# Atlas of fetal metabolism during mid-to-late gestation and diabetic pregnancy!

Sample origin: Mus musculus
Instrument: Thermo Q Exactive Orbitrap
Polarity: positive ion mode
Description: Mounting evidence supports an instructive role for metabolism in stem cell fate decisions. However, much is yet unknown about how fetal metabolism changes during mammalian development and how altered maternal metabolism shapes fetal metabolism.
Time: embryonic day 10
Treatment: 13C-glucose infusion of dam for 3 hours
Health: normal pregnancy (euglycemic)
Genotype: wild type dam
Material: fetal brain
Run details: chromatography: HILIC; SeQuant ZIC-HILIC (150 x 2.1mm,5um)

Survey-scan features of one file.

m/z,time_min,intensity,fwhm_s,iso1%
164.1361,26.59,4.1e3,99,-
408.3673,26.66,4.5e3,186,-
262.9428,26.66,4.1e3,67,-
174.0759,26.66,4.0e3,39,-
224.1281,26.66,3.7e3,46,-
87.0445,26.71,3.8e3,64,-
209.1532,26.71,3.4e3,21,-
212.1299,26.77,4.8e4,28,-
212.1790,26.77,3.6e4,32,-
212.0574,26.77,2.1e4,18,-
104.0824,26.77,5.8e3,82,-
118.1006,26.77,4.6e3,18,-
347.1955,26.77,4.2e3,21,-
239.1812,26.77,4.1e3,32,-
212.1202,26.83,6.0e3,32,-
104.0593,26.83,5.4e3,86,-
118.0728,26.83,4.4e3,21,-
240.1225,26.83,3.9e3,46,-
138.0912,26.95,4.6e3,175,-
278.0836,26.95,4.4e3,57,-
452.3932,26.95,4.1e3,49,-
242.1746,26.95,3.7e3,67,-
215.1385,27.01,4.2e3,46,-
150.0760,27.01,4.0e3,36,-
137.9836,27.01,3.6e3,25,-
212.0764,27.07,8.0e3,89,-
212.0662,27.07,7.6e3,39,-
190.1163,27.07,4.0e3,32,-
181.1219,27.13,4.0e3,39,-
179.1064,27.13,3.9e3,85,-
225.1842,27.13,3.8e3,32,-
295.9719,27.13,3.6e3,32,-
327.0769,27.18,4.8e3,46,-
212.1771,27.24,5.9e4,106,-
139.0752,27.24,3.4e3,39,-
149.0596,27.30,3.7e3,35,-
279.0925,27.36,5.9e3,272,-
299.1596,27.36,4.8e3,81,-
433.0409,27.36,4.1e3,42,-
216.2318,27.42,4.5e3,32,-
260.1486,27.42,4.0e3,67,-
212.0115,27.48,4.7e4,45,-
212.1384,27.48,1.3e4,25,-
212.0750,27.48,7.2e3,35,-
280.1536,27.48,4.6e3,28,-
212.1747,27.60,5.7e4,24,-
141.0656,27.60,4.0e3,99,-
